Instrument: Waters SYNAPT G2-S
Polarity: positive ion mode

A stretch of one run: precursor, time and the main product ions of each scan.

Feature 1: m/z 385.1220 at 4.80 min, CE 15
129.903:66 144.081:63 147.118:98 152.904:59 163.108:93 198.013:73 226.941:63 250.886:100 264.853:71 265.875:88 281.811:80 289.836:66 303.028:73 337.232:83

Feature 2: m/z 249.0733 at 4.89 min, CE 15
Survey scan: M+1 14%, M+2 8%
120.078:19 132.903:89 133.100:18 136.988:17 149.907:100 149.911:24 150.914:21 151.925:18 153.080:17 167.918:57 190.934:36 191.993:17 201.864:18 245.737:16

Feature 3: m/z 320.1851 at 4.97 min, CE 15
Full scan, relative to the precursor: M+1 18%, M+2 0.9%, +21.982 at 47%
99.993:32 102.091:100 108.081:54 123.042:36 141.070:27 183.083:29 200.144:27 206.932:34 214.756:32 263.829:48 269.856:31 307.706:32 313.116:61 313.291:30

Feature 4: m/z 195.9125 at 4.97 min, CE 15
114.962:68 117.105:32 127.056:47 129.070:47 133.099:49 136.944:100 141.146:32 147.993:47 153.068:60 159.041:40 165.858:30 181.913:40 182.081:38 193.012:62

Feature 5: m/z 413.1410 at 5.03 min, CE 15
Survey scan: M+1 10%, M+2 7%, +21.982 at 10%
136.965:39 136.993:46 186.789:36 193.121:42 205.229:50 235.118:42 237.108:100 251.932:39 265.057:57 301.145:43 311.995:51 324.696:40 348.236:45 393.963:60

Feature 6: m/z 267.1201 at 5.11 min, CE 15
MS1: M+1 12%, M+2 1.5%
107.087:15 131.893:23 148.923:23 149.905:27 153.923:16 160.192:17 166.933:26 176.866:26 184.889:27 198.937:16 201.258:21 210.877:25 233.021:19 267.119:100

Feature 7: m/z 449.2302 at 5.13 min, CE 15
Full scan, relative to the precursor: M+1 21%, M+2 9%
113.037:26 125.098:23 202.892:18 209.217:18 227.123:18 273.148:30 276.158:21 277.141:21 277.175:100 277.189:25 282.112:25 389.070:23 394.067:21 449.226:30

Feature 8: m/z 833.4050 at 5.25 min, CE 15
129.101:78 229.154:95 264.116:59 359.366:44 364.058:81 445.370:44 542.582:92 614.348:46 629.599:44 633.941:69 685.543:100 741.744:73 797.929:41 810.413:44

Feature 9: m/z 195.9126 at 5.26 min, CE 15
107.086:39 113.962:47 113.966:64 115.965:37 131.908:68 135.901:55 138.091:62 145.015:47 159.181:50 161.044:39 167.115:68 168.059:100 181.085:37 193.031:37

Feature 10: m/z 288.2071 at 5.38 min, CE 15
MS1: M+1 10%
105.069:27 122.038:16 129.079:14 130.064:18 130.081:15 132.902:13 144.102:100 145.100:24 145.106:80 168.921:20 209.874:34 228.131:33 229.832:18 288.208:52

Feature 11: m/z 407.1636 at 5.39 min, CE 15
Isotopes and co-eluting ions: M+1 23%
131.051:11 147.044:8 151.101:8 159.047:9 187.040:13 189.054:12 193.032:10 203.071:12 218.004:10 233.026:100 234.029:10 235.044:12 259.042:9 274.145:16

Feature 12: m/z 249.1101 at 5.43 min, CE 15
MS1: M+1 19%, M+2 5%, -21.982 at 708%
132.904:60 140.985:10 149.908:100 150.907:11 150.916:7 151.879:8 167.188:10 167.918:20 190.936:31 196.976:11 219.064:9 224.932:7 224.950:10 245.757:11

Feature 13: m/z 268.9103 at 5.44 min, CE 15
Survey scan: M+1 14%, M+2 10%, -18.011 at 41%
106.057:73 119.083:43 129.072:39 130.050:72 138.060:41 149.903:100 159.013:41 160.100:39 162.053:80 166.929:46 183.118:77 187.006:43 203.021:41 212.870:57

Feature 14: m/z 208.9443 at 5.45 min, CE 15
128.064:25 132.902:27 132.907:75 149.904:40 149.909:100 152.061:27 165.075:37 166.959:32 169.066:65 169.903:27 172.020:33 185.031:43

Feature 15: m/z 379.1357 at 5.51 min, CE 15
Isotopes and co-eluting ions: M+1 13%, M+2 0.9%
111.079:13 175.150:12 185.039:13 217.084:24 217.124:12 219.027:11 222.022:25 226.939:13 244.842:12 264.757:17 285.112:12 303.216:34 317.851:14 379.136:100

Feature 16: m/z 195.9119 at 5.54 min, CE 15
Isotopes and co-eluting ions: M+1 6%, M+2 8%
113.940:81 113.962:52 115.965:74 124.006:90 134.093:52 139.036:100 155.006:52 165.002:58 165.069:64 170.060:58

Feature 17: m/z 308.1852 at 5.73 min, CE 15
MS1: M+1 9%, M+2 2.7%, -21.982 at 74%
121.994:4 144.106:5 147.044:5 171.119:4 192.869:16 193.859:6 209.873:100 210.881:29 227.880:10 227.888:8 231.856:5 250.899:16 268.906:8 269.907:5

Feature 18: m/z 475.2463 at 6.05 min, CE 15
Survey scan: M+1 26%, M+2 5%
300.157:100 301.141:3 301.160:17 302.163:2 475.247:2

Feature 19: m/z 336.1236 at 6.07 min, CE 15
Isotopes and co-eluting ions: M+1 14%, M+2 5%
105.071:88 116.062:67 138.089:65 147.045:77 152.062:92 155.986:65 167.040:84 211.150:73 219.068:71 220.095:100 233.079:69 243.024:76 248.165:69 292.143:76

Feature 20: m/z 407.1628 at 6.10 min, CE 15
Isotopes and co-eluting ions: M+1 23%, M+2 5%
175.023:26 193.033:73 218.004:28 235.132:30 235.171:39 252.071:23 276.068:100 277.070:28 285.079:27 299.056:41 313.071:28 314.076:24 329.103:67 330.109:21

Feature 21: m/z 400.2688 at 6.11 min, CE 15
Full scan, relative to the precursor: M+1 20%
105.071:17 119.085:21 121.101:6 121.104:6 123.120:7 144.101:5 161.134:44 197.155:6 211.125:6 221.158:7 225.146:24 237.004:6 262.178:5 400.268:100

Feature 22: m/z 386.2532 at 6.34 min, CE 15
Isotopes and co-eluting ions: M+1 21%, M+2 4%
105.070:73 123.044:64 145.105:80 155.087:100 173.092:70 173.098:83 179.985:68 181.056:68 187.147:59 189.056:66 208.103:64 233.067:67 282.762:89 342.149:68

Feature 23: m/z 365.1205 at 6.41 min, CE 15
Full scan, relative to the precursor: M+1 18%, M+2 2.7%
115.054:15 123.047:16 131.050:12 137.059:21 137.063:9 143.050:7 160.052:34 181.009:17 199.023:17 203.071:89 207.072:8 288.159:100 289.163:8 327.056:14

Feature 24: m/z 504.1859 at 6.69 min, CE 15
135.045:19 141.072:43 147.044:13 169.065:33 226.949:21 227.070:31 269.176:14 296.095:35 320.130:9 328.248:100 329.197:12 329.255:16 330.171:16 332.183:15

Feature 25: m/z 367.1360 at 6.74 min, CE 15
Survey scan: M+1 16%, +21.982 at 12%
131.051:6 157.106:8 162.017:5 173.065:6 173.087:9 182.945:100 190.097:7 193.052:7 201.056:24 241.268:25 283.093:6 286.065:6 325.102:5 367.138:7

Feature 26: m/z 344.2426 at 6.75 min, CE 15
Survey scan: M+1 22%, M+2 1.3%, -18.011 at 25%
119.087:23 129.070:27 135.081:32 142.073:34 169.070:28 171.080:25 189.163:21 201.145:21 203.021:38 209.135:31 217.982:25 252.178:20 285.129:25 344.244:100

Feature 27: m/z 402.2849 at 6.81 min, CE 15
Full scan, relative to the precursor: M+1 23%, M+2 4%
131.085:83 137.130:80 145.101:73 148.112:70 159.117:100 176.048:63 185.965:67 196.075:70 225.145:65 229.196:65 239.177:80 263.166:65 322.138:67 402.283:64

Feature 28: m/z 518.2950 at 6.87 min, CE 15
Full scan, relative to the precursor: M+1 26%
144.104:4 157.048:5 181.160:5 283.188:24 283.194:11 284.193:3 342.203:4 342.264:100 343.143:3 343.188:20 343.267:31 345.244:3 377.180:3 518.294:24

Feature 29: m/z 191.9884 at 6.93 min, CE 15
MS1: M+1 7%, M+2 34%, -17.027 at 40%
105.069:3 116.083:100 116.127:3 119.084:5 120.022:4 139.057:3 149.988:43 150.051:4 151.053:4 162.064:5 176.060:4 177.073:5 179.036:4 179.081:3

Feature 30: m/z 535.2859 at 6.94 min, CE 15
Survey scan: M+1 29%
217.879:4 237.120:2 257.223:1 344.229:3 357.214:1 358.245:1 359.217:2 359.229:2 359.256:100 360.258:21 361.198:1 361.242:2 361.265:4 535.287:24

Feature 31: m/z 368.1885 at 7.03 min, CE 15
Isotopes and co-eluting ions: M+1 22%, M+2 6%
117.068:85 125.042:87 131.082:59 135.047:71 135.116:75 135.981:59 137.043:75 147.118:60 164.039:60 187.146:78 199.021:87 209.118:100 308.167:59 313.165:71

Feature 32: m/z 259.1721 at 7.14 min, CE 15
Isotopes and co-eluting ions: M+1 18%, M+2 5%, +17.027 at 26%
109.065:76 118.922:72 124.070:97 128.022:60 135.047:67 145.867:71 146.856:60 163.144:80 168.110:78 186.860:81 213.800:100 235.855:81 252.777:76 256.278:66

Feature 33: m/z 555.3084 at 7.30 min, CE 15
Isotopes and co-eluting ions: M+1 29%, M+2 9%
119.086:17 144.103:17 173.138:17 180.103:28 184.886:15 320.048:16 322.140:15 348.066:16 379.285:15 381.265:24 390.910:15 477.303:15 499.182:14 555.314:100

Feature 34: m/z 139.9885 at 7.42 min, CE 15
113.168:100 128.066:13

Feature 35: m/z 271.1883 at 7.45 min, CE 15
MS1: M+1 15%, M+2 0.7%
105.070:66 109.101:52 131.084:100 138.058:54 143.086:51 144.944:53 145.105:75 147.115:48 157.100:78 169.108:53 199.148:49 212.244:48 230.142:59 256.168:49

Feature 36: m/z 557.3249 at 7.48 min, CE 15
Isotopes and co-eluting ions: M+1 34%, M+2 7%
125.134:13 140.985:21 142.937:26 294.091:16 295.122:19 363.182:15 366.127:17 438.297:100 439.301:13 450.206:13 460.276:22 460.285:16 515.188:13 557.318:22

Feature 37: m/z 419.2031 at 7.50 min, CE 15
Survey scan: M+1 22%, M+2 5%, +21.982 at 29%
175.046:59 184.083:77 193.154:68 199.020:80 200.019:52 217.034:59 259.844:61 262.137:95 276.037:77 321.102:57 324.273:100 349.836:59 355.837:86 419.204:82

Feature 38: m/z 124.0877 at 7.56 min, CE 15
124.062:100 124.091:57

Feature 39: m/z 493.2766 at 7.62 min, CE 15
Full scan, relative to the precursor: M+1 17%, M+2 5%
187.025:6 213.076:9 281.819:7 309.915:6 319.227:9 334.822:8 338.775:8 391.172:14 444.179:7 475.261:35 475.271:11 476.267:8 491.142:6 493.276:100

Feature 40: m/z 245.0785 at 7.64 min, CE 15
117.068:42 118.975:35 122.100:44 127.054:100 147.908:35 148.087:65 158.056:93 160.989:44 206.109:56 231.174:51

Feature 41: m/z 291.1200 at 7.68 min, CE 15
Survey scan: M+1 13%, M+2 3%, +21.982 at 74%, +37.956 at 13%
117.071:100 129.071:80 131.049:83 131.086:59 133.101:63 173.137:51 178.867:54 189.126:54 196.096:59 201.045:56 216.802:66 237.149:68 284.813:100 287.854:63

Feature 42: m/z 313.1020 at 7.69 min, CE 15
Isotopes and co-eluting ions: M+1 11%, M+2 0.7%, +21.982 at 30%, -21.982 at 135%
112.992:36 117.071:31 129.070:51 151.108:32 157.092:63 168.090:61 175.077:39 180.102:54 184.044:32 197.882:32 211.884:34 238.778:83 254.250:100 271.171:34

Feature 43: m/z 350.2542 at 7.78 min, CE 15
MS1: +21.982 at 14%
115.093:100 130.075:62 144.090:51 145.089:70 147.117:54 149.133:41 157.068:56 170.095:46 174.039:53 249.882:51 250.824:51 262.858:43 304.194:54 308.163:68

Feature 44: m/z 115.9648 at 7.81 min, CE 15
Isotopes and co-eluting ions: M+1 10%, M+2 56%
116.058:100

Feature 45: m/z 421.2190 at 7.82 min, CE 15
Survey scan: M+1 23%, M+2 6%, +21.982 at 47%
134.947:43 176.146:76 195.883:71 217.124:64 247.123:69 265.104:48 271.785:69 278.310:81 307.986:69 328.198:55 333.194:62 363.215:100 397.754:48 399.306:60

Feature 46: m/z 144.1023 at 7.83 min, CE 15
103.053:100 128.064:100 144.106:86

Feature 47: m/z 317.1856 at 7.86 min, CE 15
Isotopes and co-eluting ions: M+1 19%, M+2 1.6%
134.862:57 144.081:91 146.076:61 158.110:54 189.987:55 217.869:88 230.890:100 232.106:91 252.116:70 277.746:59 279.744:70 281.243:59 281.859:71 310.070:75

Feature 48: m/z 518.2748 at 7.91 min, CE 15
168.065:18 224.078:14 227.126:16 282.052:17 302.170:28 314.843:19 343.218:12 344.142:19 420.096:14 466.323:20 507.274:14 508.288:18 518.269:85 518.277:100

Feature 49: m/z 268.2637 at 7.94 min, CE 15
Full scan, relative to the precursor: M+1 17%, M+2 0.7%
102.058:4 109.102:7 112.110:6 118.846:5 123.114:4 143.088:4 175.063:9 193.916:6 198.995:4 207.081:5 213.858:4 233.221:4 265.078:4 268.263:100

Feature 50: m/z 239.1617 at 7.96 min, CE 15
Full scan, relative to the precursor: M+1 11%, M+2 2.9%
117.445:28 123.948:100 184.528:31 198.142:47 224.118:68

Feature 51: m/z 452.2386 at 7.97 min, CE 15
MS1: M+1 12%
107.085:23 268.263:51 301.143:31 322.223:28 323.785:100 333.655:27 339.149:27 393.993:23 411.217:24 411.908:37 413.263:23 413.271:32 431.257:31 444.141:76

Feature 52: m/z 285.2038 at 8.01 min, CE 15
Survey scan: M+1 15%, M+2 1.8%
114.986:10 116.908:8 156.886:9 171.115:18 175.863:6 176.858:8 184.019:8 226.163:8 232.842:7 240.222:17 255.113:7 268.299:10 271.152:7 285.206:100

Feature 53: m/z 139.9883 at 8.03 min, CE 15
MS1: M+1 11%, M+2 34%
137.116:100

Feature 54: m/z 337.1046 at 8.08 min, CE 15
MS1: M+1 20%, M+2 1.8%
111.934:20 161.895:8 164.109:8 178.054:11 187.886:19 215.860:9 290.936:8 292.350:8 298.951:12 303.298:9 304.205:10 304.289:10 304.960:8 337.104:100

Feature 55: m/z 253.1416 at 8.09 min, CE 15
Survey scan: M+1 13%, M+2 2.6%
109.100:92 110.942:63 115.054:68 140.066:74 157.101:55 173.135:84 173.212:61 174.135:58 209.127:58 211.125:95 211.150:58 245.157:66 245.854:87 253.143:100

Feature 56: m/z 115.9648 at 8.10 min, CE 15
109.552:100

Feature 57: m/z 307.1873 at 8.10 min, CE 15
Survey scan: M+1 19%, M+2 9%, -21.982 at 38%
108.044:79 109.103:63 121.100:100 123.116:85 144.101:89 171.937:57 181.083:64 188.144:79 209.866:57 267.203:50

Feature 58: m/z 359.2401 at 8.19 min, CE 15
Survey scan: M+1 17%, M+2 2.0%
136.993:1 159.120:1 163.816:1 164.000:1 167.922:1 180.824:1 258.140:1 266.187:1 269.244:1 322.726:1 338.296:1 345.390:1 350.426:1 359.240:100

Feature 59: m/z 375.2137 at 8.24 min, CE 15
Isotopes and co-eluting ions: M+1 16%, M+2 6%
189.999:37 193.099:37 199.215:80 220.043:35 232.073:100 236.826:39 240.268:37 251.063:37 256.949:35 272.795:88 277.867:88 292.204:63 314.801:37 331.115:78

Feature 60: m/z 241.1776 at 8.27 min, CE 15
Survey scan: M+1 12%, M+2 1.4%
115.930:59 115.950:85 120.033:49 132.060:79 160.112:53 176.802:40 186.075:68 195.209:60 199.095:37 222.104:50 223.065:41 223.806:51 229.932:37 233.242:100

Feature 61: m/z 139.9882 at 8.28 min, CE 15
100.957:100 110.358:59 112.838:33 116.944:35

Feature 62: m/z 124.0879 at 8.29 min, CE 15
124.089:100

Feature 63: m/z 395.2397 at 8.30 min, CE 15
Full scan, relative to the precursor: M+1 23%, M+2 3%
124.989:65 148.088:46 163.130:41 186.979:41 233.101:43 314.892:73 323.188:100 354.133:43 379.292:73

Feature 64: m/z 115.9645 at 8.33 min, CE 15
100.891:46 101.882:100 103.074:46 113.030:91 113.131:46

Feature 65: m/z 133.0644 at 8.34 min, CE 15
119.220:100

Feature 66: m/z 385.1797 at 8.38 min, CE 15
131.110:56 135.115:71 147.116:85 169.084:76 184.891:41 191.848:44 202.164:82 215.119:91 264.257:53 276.027:100 322.278:47 345.203:94 385.181:82

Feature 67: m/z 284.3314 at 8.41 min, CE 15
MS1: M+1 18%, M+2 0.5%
100.896:3 151.070:3 156.094:4 158.019:3 174.065:3 187.090:4 213.075:4 240.859:6 251.006:4 261.002:4 263.301:3 272.080:3 273.255:4 284.331:100

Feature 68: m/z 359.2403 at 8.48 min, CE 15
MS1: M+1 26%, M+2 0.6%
104.061:9 119.084:18 119.088:51 120.088:11 131.086:14 151.078:16 162.137:9 175.989:7 184.889:10 260.207:10 308.927:12 315.167:8 326.844:11 359.239:100

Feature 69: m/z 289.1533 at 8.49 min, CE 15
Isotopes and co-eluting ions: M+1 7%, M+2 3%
119.049:100 123.936:37 129.040:68 132.982:82 157.042:37 182.088:95 184.083:55 196.114:61

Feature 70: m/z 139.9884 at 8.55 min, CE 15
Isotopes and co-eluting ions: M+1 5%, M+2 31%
101.793:100

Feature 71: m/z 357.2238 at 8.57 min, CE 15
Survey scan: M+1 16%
109.102:50 119.088:55 166.874:45 171.134:33 177.128:54 184.890:57 190.043:69 203.956:100 242.846:45 256.159:38 273.862:52 313.193:57 329.070:71 331.104:64

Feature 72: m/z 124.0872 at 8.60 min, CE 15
100.902:92 103.880:63 105.924:58 105.933:100 107.967:52 108.138:39 115.050:67 116.976:72 124.088:53

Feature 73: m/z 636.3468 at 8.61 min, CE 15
162.129:13 200.862:7 212.088:10 227.215:13 272.760:8 282.060:9 352.021:13 423.231:43 474.980:8 525.410:8 587.155:11 605.932:9 623.359:9 636.345:100

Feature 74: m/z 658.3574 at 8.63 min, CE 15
126.055:42 128.955:54 282.843:43 285.118:35 303.116:35 316.754:46 456.714:36 469.756:68 480.990:48 495.967:100 497.026:46 623.814:41 625.332:41 627.492:45

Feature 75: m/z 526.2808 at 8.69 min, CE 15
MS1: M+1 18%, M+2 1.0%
111.042:76 119.088:46 186.889:29 222.904:34 253.879:28 262.838:44 283.818:31 326.681:28 327.793:31 350.035:38 399.183:32 443.795:29 493.256:100 512.258:49

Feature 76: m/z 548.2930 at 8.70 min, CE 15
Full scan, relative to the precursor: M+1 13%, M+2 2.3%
125.060:76 177.076:62 200.865:79 216.927:55 237.114:45 271.981:74 362.769:45 365.018:45 371.163:45 382.004:74 421.227:100 424.748:45 481.178:50 489.343:52

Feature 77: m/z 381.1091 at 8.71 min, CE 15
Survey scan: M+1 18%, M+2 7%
164.874:100 196.868:42 201.037:97 247.092:78 270.722:47 282.835:83 333.264:44 338.338:39 338.919:64 347.286:42

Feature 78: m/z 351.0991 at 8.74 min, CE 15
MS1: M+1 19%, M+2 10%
130.175:70 133.935:47 133.990:58 159.029:61 173.129:51 200.999:55 216.878:55 251.098:62 262.200:45 269.074:45 312.880:50 316.884:53 335.075:100 348.726:49

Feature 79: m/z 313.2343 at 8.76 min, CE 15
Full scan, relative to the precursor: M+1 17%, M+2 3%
112.961:16 148.988:31 149.022:83 150.025:18 154.971:39 157.048:26 187.001:59 211.242:15 255.156:14 255.773:44 295.720:31 299.194:18 313.231:100

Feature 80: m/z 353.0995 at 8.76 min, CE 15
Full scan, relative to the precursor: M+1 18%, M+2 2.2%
136.882:100 174.001:42 198.130:62 228.222:33 230.129:67 231.146:80 266.188:51 267.129:44 289.176:33 293.116:53 311.127:73 312.123:42

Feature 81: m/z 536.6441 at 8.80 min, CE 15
100.133:8 166.975:7 184.890:7 185.030:7 227.203:9 257.074:6 278.341:8 322.674:6 346.233:8 358.122:6 383.194:6 507.603:6 527.586:9 536.646:100

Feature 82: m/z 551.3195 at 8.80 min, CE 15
121.013:23 132.933:31 170.098:21 360.789:25 360.912:26 396.840:26 440.409:36 465.920:22 467.196:21 472.241:28 517.286:24 535.239:26 539.341:28 551.313:100

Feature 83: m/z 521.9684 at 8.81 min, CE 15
184.072:20 302.171:21 311.745:9 315.185:12 345.240:10 347.211:9 351.154:9 355.819:11 398.395:11 405.212:9 464.357:10 495.074:10 507.746:12 521.968:100

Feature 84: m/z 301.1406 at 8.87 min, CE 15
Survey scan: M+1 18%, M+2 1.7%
113.968:27 131.086:19 138.102:23 158.982:19 171.858:20 174.922:22 188.147:30 203.111:22 223.001:18 223.969:100 225.115:18 238.980:17 272.086:25 291.349:18

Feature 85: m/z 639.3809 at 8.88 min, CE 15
244.755:2 355.065:3 380.399:2 485.217:3 486.085:3 503.174:2 533.345:2 544.871:3 576.813:2 577.952:2 596.831:2 610.959:3 616.040:2 639.379:100

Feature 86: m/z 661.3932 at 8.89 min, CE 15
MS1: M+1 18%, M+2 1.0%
320.956:5 348.816:5 407.187:9 407.203:7 482.813:5 495.020:6 499.279:5 511.432:10 555.654:5 598.326:5 613.345:6 630.790:7 635.842:5 661.393:100

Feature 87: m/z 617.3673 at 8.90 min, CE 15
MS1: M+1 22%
184.889:5 226.955:3 296.989:3 332.174:3 344.900:3 346.786:3 419.229:2 467.073:4 535.514:3 551.323:3 560.594:3 561.712:2 608.375:3 617.367:100

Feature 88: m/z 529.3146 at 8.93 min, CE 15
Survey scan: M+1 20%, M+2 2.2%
210.221:6 214.062:6 227.767:6 251.027:6 311.240:9 340.821:7 342.041:6 376.017:7 382.750:7 453.793:6 466.420:6 467.169:6 468.898:10 529.314:100

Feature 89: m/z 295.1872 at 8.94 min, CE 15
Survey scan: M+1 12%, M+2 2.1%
125.872:17 157.065:15 169.166:100 173.052:14 184.891:17 197.097:13 209.774:15 213.113:13 215.892:23 219.197:16 226.094:14 266.161:21 275.892:19 283.102:25

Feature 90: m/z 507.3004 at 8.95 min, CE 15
121.066:3 145.012:4 174.049:4 196.981:4 297.258:4 360.032:5 400.317:5 430.322:3 438.513:4 449.231:5 465.316:4 470.129:3 485.454:4 507.303:100

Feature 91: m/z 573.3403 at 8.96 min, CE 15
148.937:14 164.924:15 174.086:22 194.972:16 238.888:13 311.124:15 348.901:13 455.010:13 462.449:23 463.754:18 475.223:15 484.263:15 562.273:21 573.339:100
